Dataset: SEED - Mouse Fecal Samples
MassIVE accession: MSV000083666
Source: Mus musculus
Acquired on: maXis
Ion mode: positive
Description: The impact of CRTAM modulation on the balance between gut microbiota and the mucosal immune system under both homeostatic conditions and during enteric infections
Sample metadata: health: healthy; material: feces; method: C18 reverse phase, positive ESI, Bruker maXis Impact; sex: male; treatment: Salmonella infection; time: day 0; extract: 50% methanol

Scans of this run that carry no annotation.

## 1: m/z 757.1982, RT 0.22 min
top [above 50% of base peak]: 527.1589 689.2119
high [15-50%]: 429.0977 690.2142 711.1934
mid [4-15%]: 365.1064 528.1634 543.1323 691.2171 712.1982

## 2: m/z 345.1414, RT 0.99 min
top [above 50% of base peak]: 136.0756
high [15-50%]: 284.1148 327.1193
mid [4-15%]: 91.0558 111.0569 119.0481 129.1036 132.0436 137.0788 259.1176

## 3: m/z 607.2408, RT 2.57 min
top [above 50% of base peak]: 345.1052
high [15-50%]: 201.1241 230.0778 328.0776
mid [4-15%]: 213.0547 231.0826 310.0699 346.1052 395.1516 413.1685

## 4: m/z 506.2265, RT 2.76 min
top [above 50% of base peak]: 263.1386
high [15-50%]: 216.0964 226.0800 244.0916 264.1424
mid [4-15%]: 70.0660 104.0534 199.0738 343.1307 409.2030

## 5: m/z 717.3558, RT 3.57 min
top [above 50% of base peak]: 186.0874
high [15-50%]: 159.0927 170.0621 274.1227 287.1400 302.1147 304.1682 414.1997
mid [4-15%]: 415.1985 600.2779

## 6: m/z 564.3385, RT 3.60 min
top [above 50% of base peak]: 177.0546
high [15-50%]: 145.0295 171.1495 173.1308 183.1131 201.1239 282.1809
mid [4-15%]: 151.0404 207.0632 300.1939

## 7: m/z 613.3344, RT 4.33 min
top [above 50% of base peak]: 283.1410
high [15-50%]: 284.1423
mid [4-15%]: 85.0304 141.0203 158.0905 159.0294 168.0785 184.0762 220.1061 265.1271

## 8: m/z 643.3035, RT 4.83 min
top [above 50% of base peak]: 148.0047
high [15-50%]: 502.2632 643.3031
mid [4-15%]: 86.0970 147.0439 177.0546 289.1298 395.2572 484.2525 520.2717

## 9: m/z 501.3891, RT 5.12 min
top [above 50% of base peak]: 123.0445 305.2112
high [15-50%]: 147.0446 306.2143
mid [4-15%]: 277.2166 323.2222 329.2117 370.2135 381.2070 501.3919

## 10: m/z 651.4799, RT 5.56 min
top [above 50% of base peak]: 337.2354
high [15-50%]: 299.1394 300.1423 338.2421 648.2758
mid [4-15%]: 255.1137 301.1463 442.1692 444.1827 649.2788

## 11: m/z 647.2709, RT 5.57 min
top [above 50% of base peak]: 299.1398
high [15-50%]: 300.1432 647.2720
mid [4-15%]: 205.0980 255.1113 286.1314 301.1187 327.1331 441.1653 443.1804

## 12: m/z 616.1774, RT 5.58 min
top [above 50% of base peak]: 616.1776
high [15-50%]: 557.1643
mid [4-15%]: 393.9705 540.0051 558.1689 614.1794
low [below 4%]: 455.9869 477.9939 555.1704 558.0146

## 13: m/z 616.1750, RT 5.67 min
top [above 50% of base peak]: 616.1740
high [15-50%]: 151.0753 313.1547 439.3207 440.3175 477.9910 540.0074 557.1553 614.1661
mid [4-15%]: 175.0752

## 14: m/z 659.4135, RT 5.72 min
top [above 50% of base peak]: 659.4125
high [15-50%]: 437.1984
mid [4-15%]: 199.0209 317.1181 481.2894 481.3280 482.2927 483.3437 616.1778 657.3564

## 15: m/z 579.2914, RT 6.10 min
top [above 50% of base peak]: 401.2661
high [15-50%]: 402.2696
mid [4-15%]: 199.0218 403.2769 577.2958
low [below 4%]: 181.0124

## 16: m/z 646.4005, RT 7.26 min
top [above 50% of base peak]: 469.3655
high [15-50%]: 470.3700
mid [4-15%]: 199.0216 646.4011
low [below 4%]: 471.3714

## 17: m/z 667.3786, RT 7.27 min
top [above 50% of base peak]: 667.3811
mid [4-15%]: 165.0943 221.0042 468.3622 629.4391 630.4384

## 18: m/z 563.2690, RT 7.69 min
top [above 50% of base peak]: 563.2670
mid [4-15%]: 504.2512 561.4059

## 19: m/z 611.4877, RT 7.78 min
top [above 50% of base peak]: 609.2704
high [15-50%]: 531.2368 591.2628
mid [4-15%]: 121.1005 135.1173 277.2172 532.2454 550.2539 559.2348 592.2645

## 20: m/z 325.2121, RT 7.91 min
top [above 50% of base peak]: 325.2121
high [15-50%]: 239.0705 285.1134 297.1156
mid [4-15%]: 123.0418 203.0355 240.0761 241.0450 255.0636 271.0977

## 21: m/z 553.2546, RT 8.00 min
top [above 50% of base peak]: 184.0738 553.2555
high [15-50%]: 550.6321
mid [4-15%]: 104.1064 128.9549 199.1319 311.2926 551.2755 551.6293

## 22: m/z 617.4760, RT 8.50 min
top [above 50% of base peak]: 319.2244 321.2410 540.0071
high [15-50%]: 320.2309 393.9721 477.9907 558.0181 617.4755
mid [4-15%]: 455.9892 475.9909

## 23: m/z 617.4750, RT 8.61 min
top [above 50% of base peak]: 617.4757
high [15-50%]: 540.0085
mid [4-15%]: 337.2342 393.9711 475.9956 477.9913 558.0183
low [below 4%]: 331.9589 415.9713 455.9892

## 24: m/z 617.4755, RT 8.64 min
top [above 50% of base peak]: 617.4754
high [15-50%]: 477.9912 540.0054 558.0164
mid [4-15%]: 337.2364 393.9714 413.9791 415.9715 455.9837 475.9953

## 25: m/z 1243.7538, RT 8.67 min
top [above 50% of base peak]: 204.0877 366.1399
high [15-50%]: 186.0762 367.1427
mid [4-15%]: 126.0551 536.5047
low [below 4%]: 144.0660 168.0668 205.0923 368.1451

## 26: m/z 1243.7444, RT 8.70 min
top [above 50% of base peak]: 204.0886 366.1397
high [15-50%]: 186.0762 367.1440
mid [4-15%]: 138.0568 140.0689 168.0671 205.0895 226.9527 536.5123

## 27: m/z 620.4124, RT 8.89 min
top [above 50% of base peak]: 540.0059
high [15-50%]: 393.9724 413.9769 415.9723 455.9880 475.9952 477.9891 558.0189
mid [4-15%]: 331.9552 541.0138

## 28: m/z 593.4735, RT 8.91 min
top [above 50% of base peak]: 593.4758
high [15-50%]: 337.2362
mid [4-15%]: 252.8755 338.2383
low [below 4%]: 137.0560 184.8925 320.8685 346.7916 459.2274 591.3914

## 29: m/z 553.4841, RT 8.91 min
top [above 50% of base peak]: 550.6295 551.6332
mid [4-15%]: 95.0858 121.1009 553.4786
low [below 4%]: 161.1311 216.9225 261.2207 279.2308 298.3480

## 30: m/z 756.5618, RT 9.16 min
top [above 50% of base peak]: 756.5610
low [below 4%]: 216.9230

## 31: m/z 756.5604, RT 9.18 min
top [above 50% of base peak]: 756.5596
low [below 4%]: 577.5005

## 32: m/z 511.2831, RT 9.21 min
top [above 50% of base peak]: 142.9388
mid [4-15%]: 256.2642
low [below 4%]: 144.9375 184.8904 283.2634

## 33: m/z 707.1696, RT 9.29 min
top [above 50% of base peak]: 707.1663
low [below 4%]: 164.9172 184.0744 184.8884 200.9502 226.9518 242.8511 346.7903 357.0641 705.5789

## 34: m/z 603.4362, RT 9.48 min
top [above 50% of base peak]: 324.2030 603.4326
high [15-50%]: 267.1305 325.2079
mid [4-15%]: 103.9868 116.9953 184.8879 268.1390 600.3975 601.4731

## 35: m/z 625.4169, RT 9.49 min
top [above 50% of base peak]: 622.0280
high [15-50%]: 623.0315
mid [4-15%]: 475.9945 477.9891 540.0059 558.0177
low [below 4%]: 393.9691 415.9751 541.0106 625.4186

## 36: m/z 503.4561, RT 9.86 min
top [above 50% of base peak]: 503.4558
high [15-50%]: 184.8888 501.3727
mid [4-15%]: 128.9525 158.9667 242.8495 252.8794 320.8658 501.4420

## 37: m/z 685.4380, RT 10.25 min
top [above 50% of base peak]: 685.4374
high [15-50%]: 216.9234 226.9510
mid [4-15%]: 158.9644 218.9208 683.4331
low [below 4%]: 352.9004 355.1905

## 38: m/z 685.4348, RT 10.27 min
top [above 50% of base peak]: 685.4371
high [15-50%]: 216.9224 226.9525
mid [4-15%]: 90.9782 158.9658 200.9533 218.9186 352.8958 412.8558 647.3607

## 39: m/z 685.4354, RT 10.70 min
top [above 50% of base peak]: 685.4352
mid [4-15%]: 216.9230 218.9197 226.9522
low [below 4%]: 158.9637 200.9529 205.0800 237.1056 683.4339 683.5674

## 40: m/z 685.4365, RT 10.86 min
top [above 50% of base peak]: 685.4362
low [below 4%]: 216.9234

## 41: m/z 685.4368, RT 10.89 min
top [above 50% of base peak]: 685.4364

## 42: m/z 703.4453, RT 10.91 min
top [above 50% of base peak]: 226.9517
high [15-50%]: 158.9653 701.4124
mid [4-15%]: 90.9772 200.9519 216.9249 294.9376 362.9237 495.2691 607.3875

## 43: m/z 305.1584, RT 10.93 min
top [above 50% of base peak]: 305.1568
mid [4-15%]: 91.0551 249.1150 303.1394

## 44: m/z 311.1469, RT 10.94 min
top [above 50% of base peak]: 253.1399
high [15-50%]: 175.0360 251.1248 268.2663 309.1317 309.3225

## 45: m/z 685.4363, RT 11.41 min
top [above 50% of base peak]: 685.4354
mid [4-15%]: 226.9524
low [below 4%]: 90.9773 123.0433 158.9639 197.0790 216.9226 218.9192 559.5166 683.6198

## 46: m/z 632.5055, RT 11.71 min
top [above 50% of base peak]: 632.5042
high [15-50%]: 158.9650 226.9528
mid [4-15%]: 151.0728 202.1236 338.1752 349.1755 616.4766 617.4825
low [below 4%]: 366.2095

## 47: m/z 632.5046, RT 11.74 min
top [above 50% of base peak]: 632.5048
high [15-50%]: 158.9649 226.9516
mid [4-15%]: 151.0765 202.1243 366.2071 616.4726
low [below 4%]: 90.9774 362.9257 629.4265

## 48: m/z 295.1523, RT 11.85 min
top [above 50% of base peak]: 90.9768
high [15-50%]: 158.9639 179.0691 237.1127
mid [4-15%]: 196.1030 235.0934 236.0941 293.1317 295.1530

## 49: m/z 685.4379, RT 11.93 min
top [above 50% of base peak]: 685.4368
mid [4-15%]: 226.9520
low [below 4%]: 123.0412 158.9658 216.9233 223.0948 237.1081 683.4229 683.5219 683.6357

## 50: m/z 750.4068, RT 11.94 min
top [above 50% of base peak]: 709.3819
high [15-50%]: 710.3824 711.3815 712.3892
mid [4-15%]: 216.9227 218.9183 226.9509
low [below 4%]: 282.0700 295.1538 713.3713

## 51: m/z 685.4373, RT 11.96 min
top [above 50% of base peak]: 685.4362
mid [4-15%]: 226.9520
low [below 4%]: 158.9669 181.0834 193.0852 216.9225 295.1528 311.2952 683.4078 683.6240

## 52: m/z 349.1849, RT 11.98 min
top [above 50% of base peak]: 349.1836
mid [4-15%]: 237.1132 293.1390 347.1769
low [below 4%]: 80.9480 213.0140 291.1568

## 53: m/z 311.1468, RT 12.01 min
top [above 50% of base peak]: 90.9766 107.9669 237.1112 253.1430 309.3277
high [15-50%]: 309.1715

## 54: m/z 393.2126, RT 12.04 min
top [above 50% of base peak]: 393.2105
mid [4-15%]: 90.9795 158.9648 226.9554 391.1996 391.2489
low [below 4%]: 193.0845

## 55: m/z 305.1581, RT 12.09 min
top [above 50% of base peak]: 305.1584
mid [4-15%]: 212.2383 249.1151 303.1414
low [below 4%]: 91.0537 123.0821

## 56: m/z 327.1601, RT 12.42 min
top [above 50% of base peak]: 172.8627 190.8731 208.8816 226.8935 246.8624
high [15-50%]: 200.8696 202.8720 239.0701 264.8722 271.0949
